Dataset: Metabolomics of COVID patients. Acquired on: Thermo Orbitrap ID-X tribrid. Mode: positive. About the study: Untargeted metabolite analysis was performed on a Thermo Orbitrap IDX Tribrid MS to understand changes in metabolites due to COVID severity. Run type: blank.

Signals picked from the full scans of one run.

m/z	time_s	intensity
133.0347	696	4.8e6
101.0087	697	7.5e6
101.0085	699	9.2e6
134.9588	700	6.2e6
84.9599	701	2.4e7
87.0807	701	3.8e6
133.0347	702	5.5e6
89.0419	703	5.7e6
413.2661	705	1.7e7
391.2842	705	2.1e7
450.3576	705	8.7e6
149.0233	706	5.9e6
89.0419	706	5.0e6
84.9600	710	2.1e7
409.3107	710	7.0e6
87.0807	711	4.5e6
116.9861	712	1.7e7
101.0085	712	9.1e6
133.0347	714	5.5e6
84.9599	716	2.2e7
101.0086	716	8.4e6
84.9599	718	2.2e7
87.0806	721	4.5e6
101.0086	723	8.4e6
84.9600	723	1.9e7
84.9599	724	2.1e7
101.0085	724	8.9e6
84.9600	727	2.1e7
116.9861	728	1.6e7
84.9600	729	2.0e7
87.0807	729	4.7e6
84.9599	730	2.1e7
84.9600	731	1.9e7
87.0807	732	4.4e6
84.9600	735	2.0e7
87.0807	736	4.6e6
84.9599	737	2.0e7
338.3419	739	4.0e7
360.3237	739	6.9e6
87.0807	741	5.0e6
478.3891	742	5.9e6
419.3156	742	1.0e7
267.2684	742	3.9e7
442.3009	742	3.9e6
441.2975	745	1.3e7
84.9599	746	2.4e7
84.9599	750	2.6e7
101.0086	750	9.7e6
87.0807	750	5.1e6
268.2717	751	6.9e6
84.9599	753	2.7e7
116.9861	753	1.9e7
134.9588	754	4.6e6
116.9862	754	1.9e7
116.9861	756	1.9e7
84.9599	756	3.0e7
427.3034	758	3.6e6
134.9588	759	4.8e6
84.9599	760	3.0e7
84.9599	764	3.1e7
116.9862	764	2.1e7
116.9861	765	2.2e7
84.9599	768	3.1e7
116.9861	768	2.1e7
116.9862	769	2.2e7
84.9599	770	2.9e7
134.9588	771	4.9e6
84.9599	771	3.0e7
116.9862	772	2.1e7
134.9588	773	5.3e6
84.9599	774	3.0e7
84.9599	776	3.0e7
116.9861	776	2.3e7
84.9601	781	3.0e7
116.9863	781	2.2e7
84.9599	782	3.1e7
116.9860	782	2.3e7
84.9599	783	2.9e7
84.9600	783	3.0e7
116.9863	783	2.0e7
84.9600	784	2.9e7
116.9862	784	2.0e7
84.9599	785	2.9e7
116.9860	785	2.2e7
134.9588	787	5.3e6
84.9601	787	2.9e7
116.9863	787	2.0e7
84.9601	788	2.8e7
116.9863	788	2.0e7
84.9599	789	2.9e7
84.9600	791	2.6e7
84.9600	793	2.9e7
116.9861	793	2.2e7
101.0087	793	8.9e6
134.9588	793	5.2e6
84.9599	794	2.7e7
116.9860	795	1.9e7
84.9599	795	2.8e7
134.9588	795	5.2e6
301.1412	797	3.6e6
84.9600	799	2.5e7
134.9588	801	4.8e6
116.9861	802	2.0e7
84.9599	804	2.8e7
101.0086	805	9.1e6
84.9601	805	2.7e7
116.9862	805	2.0e7
84.9599	806	2.9e7
133.0347	807	6.1e6
134.9588	808	5.3e6
84.9599	810	2.6e7
134.9588	811	4.7e6
84.9600	811	2.8e7
116.9862	811	2.0e7
84.9599	812	2.9e7
116.9860	812	2.2e7
116.9861	815	2.0e7
84.9599	817	2.9e7
87.0807	818	6.2e6
134.9588	818	4.9e6
84.9600	820	2.7e7
116.9862	820	2.0e7
84.9600	821	2.8e7
133.0347	821	6.1e6
116.9860	822	2.1e7
84.9599	822	2.9e7
84.9600	826	2.8e7
116.9862	826	1.9e7
101.0087	826	9.1e6
116.9860	827	1.9e7
84.9601	827	2.8e7
84.9599	829	2.8e7
84.9601	833	2.7e7
116.9862	833	1.9e7
101.0086	833	8.1e6
116.9861	834	2.0e7
134.9587	834	4.4e6
84.9599	835	2.9e7
343.3391	835	1.1e7
116.9860	838	2.1e7
101.0085	838	9.3e6
84.9601	839	2.7e7
116.9862	839	1.9e7
101.0087	839	7.7e6
87.0808	839	5.4e6
84.9599	842	2.9e7
116.9861	843	2.1e7
84.9599	844	2.9e7
84.9600	845	2.7e7
116.9862	845	2.0e7
84.9600	846	3.0e7
101.0086	846	9.4e6
84.9599	848	3.1e7
116.9860	848	2.3e7
84.9600	850	3.2e7
116.9862	850	2.3e7
101.0086	850	8.9e6
84.9599	852	4.9e7
84.9600	854	4.8e7
116.9860	855	4.2e7
84.9599	856	6.6e7
84.9599	857	7.4e7
116.9861	857	5.6e7
84.9599	859	8.8e7
84.9600	860	8.7e7
116.9861	860	6.4e7
84.9599	861	9.2e7
84.9599	864	9.7e7
214.9178	864	6.4e6
116.9861	865	6.4e7
84.9600	866	9.8e7
120.9794	866	6.4e6
84.9599	867	1.1e8
132.9585	867	1.6e7
84.9600	868	1.1e8
116.9861	868	7.9e7
120.9795	868	7.6e6
106.9640	868	3.7e6
84.9600	868	1.1e8
70.9807	868	8.3e6
140.9526	868	5.4e6
149.0122	869	6.8e6
166.9850	869	6.3e6
84.9600	870	1.1e8
134.9588	870	1.5e7
136.9543	870	5.6e6
116.9861	870	7.7e7
142.9495	870	5.2e6
140.9526	870	8.6e6
84.9599	871	9.6e7
129.0305	871	2.7e7
194.9358	871	4.5e6
129.0304	871	3.3e7
123.0034	872	3.0e7
180.9019	872	3.8e6
84.9600	872	6.3e7
182.9025	872	3.8e7
127.0347	872	3.7e7
226.9622	872	6.4e6
181.9031	872	5.4e6
116.9862	872	3.7e7
134.9590	872	1.0e7
118.9792	872	9.6e6
139.0547	872	6.1e6
116.9861	873	3.2e7
141.0504	873	1.9e7
141.0140	873	9.3e6
125.0391	873	6.7e6
159.9824	873	4.6e6
123.0034	874	3.5e7
155.0296	874	2.4e7
139.0547	874	7.0e6
219.0003	874	4.9e6
127.0348	874	5.6e7
113.0191	874	5.0e6
109.0242	874	6.2e6
95.0086	874	5.2e6
84.9600	875	2.8e7
149.0026	875	4.6e6
123.0035	875	3.2e7
134.9588	875	7.3e6
125.0391	876	8.9e6
123.0034	876	2.8e7
118.9792	877	2.5e7
116.9862	877	1.5e7
84.9600	877	2.2e7
123.0034	878	2.1e7
118.9792	878	2.7e7
88.9687	878	5.5e6
127.0347	880	2.7e7
129.0304	880	1.9e7
84.9600	880	1.6e7
116.9861	881	9.6e6
88.9687	881	5.2e6
84.9600	882	1.6e7
104.9636	882	8.0e6
149.9611	882	4.2e6
118.9792	882	2.3e7
127.0348	882	1.7e7
125.0391	883	4.2e6
116.9862	883	7.7e6
88.9687	884	3.6e6
118.9792	885	1.7e7
84.9600	885	1.4e7
127.0347	886	8.1e6
149.9611	886	5.5e6
116.9862	886	6.0e6
84.9600	887	1.3e7
104.9636	887	7.2e6
84.9599	888	1.3e7
104.9636	888	7.3e6
84.9600	888	1.2e7
131.9507	888	7.6e6
118.9792	890	1.2e7
104.9636	892	6.3e6
131.9507	894	7.8e6
104.9636	894	5.5e6
84.9599	895	1.1e7
84.9600	897	1.2e7
